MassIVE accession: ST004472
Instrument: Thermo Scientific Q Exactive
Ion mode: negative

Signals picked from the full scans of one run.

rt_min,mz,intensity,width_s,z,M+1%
14.06,159.893,1.4e5,17,-,-
14.06,248.072,1.3e5,6,-,-
14.06,158.893,8.2e4,17,-,-
14.06,164.895,8.0e4,19,-,-
14.06,245.075,6.5e4,6,-,-
14.06,202.903,5.2e4,11,-,-
14.06,204.904,4.9e4,14,-,-
14.06,200.023,4.8e4,7,-,-
14.09,278.981,2.8e5,7,-,-
14.09,242.052,2.1e5,6,-,-
14.09,189.013,9.9e4,6,-,-
14.09,161.894,8.6e4,13,-,-
14.09,231.060,7.4e4,6,-,-
14.09,158.993,6.8e4,6,-,-
14.09,159.023,6.1e4,20,-,-
14.09,134.916,5.1e4,9,-,-
14.09,232.893,3.9e4,14,-,-
14.11,290.119,2.5e5,7,-,-
14.11,286.177,2.5e5,10,1,11
14.11,204.987,2.2e5,31,-,-
14.11,304.134,1.7e5,6,-,-
14.11,247.034,1.5e5,10,-,-
14.11,194.937,1.0e5,11,-,-
14.11,215.033,9.5e4,7,-,-
14.11,104.069,7.9e4,10,-,-
14.11,201.904,4.1e4,14,-,-
14.14,161.045,2.8e5,9,-,-
14.14,261.049,1.8e5,10,-,-
14.14,219.002,1.4e5,31,-,-
14.14,125.024,4.7e4,9,-,-
14.14,198.905,3.9e4,14,-,-
14.16,96.976,3.1e5,43,-,-
14.16,143.071,1.4e5,426,-,-
14.16,106.041,7.5e4,7,-,-
14.16,277.033,6.1e4,7,-,-
14.16,200.893,4.2e4,16,-,-
14.16,275.065,4.2e4,14,-,-
14.18,198.897,1.4e5,16,-,-
14.18,248.973,6.6e4,141,-,-
14.18,239.968,5.6e4,16,-,-
14.18,330.870,5.2e4,17,-,-
14.18,337.054,4.9e4,7,-,-
14.18,230.913,4.7e4,21,-,-
14.21,203.991,8.1e4,31,-,-
14.21,272.969,4.4e4,24,-,-
14.21,139.994,4.4e4,17,-,-
14.23,95.986,5.6e4,27,-,-
14.23,121.014,4.2e4,17,-,-
14.25,511.147,2.8e5,11,-,-
14.25,350.869,2.7e5,13,-,-
14.25,451.126,2.6e5,11,-,-
14.25,296.882,2.5e5,14,-,-
14.25,334.838,2.4e5,18,-,-
14.25,490.857,2.2e5,9,-,-
14.25,452.901,1.9e5,9,-,-
14.25,394.859,1.9e5,13,-,-
14.25,159.939,1.8e5,11,-,-
14.25,174.934,1.7e5,17,-,-
14.25,412.167,1.3e5,13,-,-
14.25,458.192,1.3e5,13,-,-
14.25,314.980,1.2e5,14,-,-
14.25,229.093,1.2e5,10,-,-
14.25,609.124,1.1e5,9,-,-
14.25,159.965,1.0e5,30,-,-
14.25,134.943,1.0e5,16,-,-
14.25,492.854,9.8e4,9,-,-
14.25,238.859,9.4e4,18,-,-
14.25,588.833,9.2e4,10,-,-
14.25,407.089,8.8e4,17,-,-
14.25,472.207,8.6e4,14,-,-
14.25,396.857,8.6e4,10,-,-
14.25,388.912,7.8e4,11,-,-
14.25,216.994,7.8e4,20,-,-
14.25,550.878,7.6e4,10,-,-
14.25,172.001,7.5e4,14,-,-
14.25,336.836,7.3e4,17,-,-
14.25,448.846,7.0e4,11,-,-
14.25,454.899,7.0e4,9,-,-
14.25,396.838,6.9e4,16,-,-
14.25,336.817,6.9e4,18,-,-
14.25,548.898,6.1e4,6,-,-
14.25,510.144,5.2e4,9,-,-
14.25,214.905,5.2e4,14,-,-
14.25,590.813,5.1e4,11,-,-
14.25,258.945,4.8e4,13,-,-
14.25,376.906,4.8e4,16,-,-
14.25,412.957,4.7e4,13,-,-
14.25,590.831,4.3e4,8,-,-
14.25,356.903,4.3e4,11,-,-
14.25,337.945,4.0e4,13,-,-
14.25,450.123,4.0e4,10,-,-
14.28,450.922,3.3e5,7,1,10
14.28,216.028,3.2e5,20,1,9
14.28,192.957,3.0e5,21,-,-
14.28,132.946,2.9e5,16,-,-
14.28,256.947,2.8e5,13,-,-
14.28,352.146,1.7e5,11,-,-
14.28,354.924,1.6e5,13,-,-
14.28,374.949,1.4e5,14,-,-
14.28,238.994,1.3e5,21,-,-
14.28,506.888,1.3e5,9,-,-
14.28,492.836,1.2e5,11,-,-
14.28,143.970,1.1e5,13,-,-
14.28,290.935,1.1e5,16,-,-
14.28,432.815,9.5e4,14,-,-
14.28,416.145,7.8e4,13,-,-
14.28,116.978,7.4e4,18,-,-
14.28,336.971,7.2e4,13,-,-
14.28,158.057,7.2e4,20,-,-
14.28,328.890,7.1e4,13,-,-
14.28,299.002,6.8e4,18,-,-
14.28,434.794,6.2e4,20,-,-
14.28,549.103,6.1e4,9,-,-
14.28,298.880,5.6e4,13,-,-
14.28,335.139,5.5e4,11,-,-
14.28,196.926,5.4e4,17,-,-
14.28,292.828,5.3e4,21,-,-
14.28,171.957,4.8e4,30,-,-
14.28,494.815,4.7e4,13,-,-
14.28,160.001,4.6e4,28,-,-
14.28,299.989,4.2e4,14,-,-
14.30,280.043,7.5e4,23,-,-
14.30,139.975,6.5e4,17,-,-
14.30,298.861,4.1e4,21,-,-
14.33,97.977,6.7e4,16,-,-
14.37,116.959,1.5e5,30,-,-
14.37,77.015,1.4e5,7,-,-
14.37,155.065,1.0e5,11,-,-
14.40,160.949,2.6e5,30,-,-
14.42,120.012,8.4e4,31,-,-
14.42,132.900,4.4e4,19,-,-
14.44,136.892,2.7e5,20,-,-
14.44,130.060,4.7e4,28,-,-
14.47,135.895,8.7e4,20,-,-
14.47,229.009,6.0e4,144,-,-
14.47,121.014,4.9e4,16,-,-
14.52,93.046,9.4e4,19,-,-
14.52,117.955,3.9e4,30,-,-
14.54,161.944,5.6e4,16,-,-
14.56,255.014,5.5e4,16,-,-
14.56,110.072,5.4e4,19,-,-
14.56,271.998,4.3e4,24,-,-
14.59,156.928,2.7e5,10,-,-
14.59,76.970,2.0e5,26,-,-
14.59,162.940,1.8e5,19,-,-
14.59,95.980,1.3e5,28,1,14
14.59,96.969,1.0e5,28,-,-
14.59,220.887,9.3e4,9,-,-
14.59,236.918,8.7e4,7,-,-
14.59,96.977,7.9e4,24,-,-
14.59,318.864,5.5e4,9,-,-
14.59,137.035,5.5e4,109,-,-
14.59,248.072,4.4e4,14,-,-
14.59,115.940,4.0e4,90,-,-
14.61,189.013,1.7e5,9,-,-
14.61,270.003,1.3e5,20,-,-
14.61,278.929,1.2e5,9,-,-
14.61,203.028,9.0e4,11,-,-
14.64,77.015,1.4e5,20,-,-
14.64,188.905,7.4e4,23,-,-
14.66,220.944,1.7e5,7,-,-
14.66,100.985,1.7e5,8,-,-
14.66,144.975,1.0e5,7,-,-
14.66,286.916,8.0e4,6,-,-
14.66,365.051,6.1e4,17,-,-
14.66,310.935,5.8e4,8,-,-
14.66,96.009,5.0e4,142,-,-
14.66,336.971,4.6e4,8,-,-
14.68,159.939,2.2e5,6,-,-
14.68,196.983,1.9e5,10,-,-
14.68,195.906,1.8e5,10,-,-
14.68,302.947,1.2e5,7,-,-
14.68,272.883,7.9e4,7,-,-
14.68,192.911,7.5e4,10,-,-
14.68,237.953,7.4e4,11,-,-
14.68,256.995,4.8e4,6,-,-
14.68,176.044,4.7e4,10,-,-
14.68,145.970,4.1e4,6,-,-
14.68,392.938,4.0e4,11,-,-
14.71,344.958,3.0e5,8,-,-
14.71,232.979,2.7e5,6,-,-
14.71,101.981,2.5e5,7,-,-
14.71,270.942,1.9e5,8,-,-
14.71,299.006,1.8e5,14,-,-
14.71,156.001,1.6e5,34,-,-
14.71,278.000,1.4e5,6,-,-
14.71,173.957,1.3e5,4,-,-
14.71,384.951,1.2e5,7,-,-
14.71,98.975,1.2e5,6,-,-
14.71,162.960,8.9e4,7,-,-
14.71,466.953,8.2e4,8,-,-
14.71,200.023,5.3e4,4,-,-
14.71,300.991,5.2e4,7,-,-
14.71,258.047,5.0e4,7,-,-
14.71,548.956,4.8e4,10,-,-
14.71,246.857,4.7e4,8,-,-
14.71,376.963,4.3e4,7,-,-
14.73,426.961,2.8e5,10,-,-
14.73,120.016,2.6e5,4,-,-
14.73,352.945,2.1e5,10,-,-
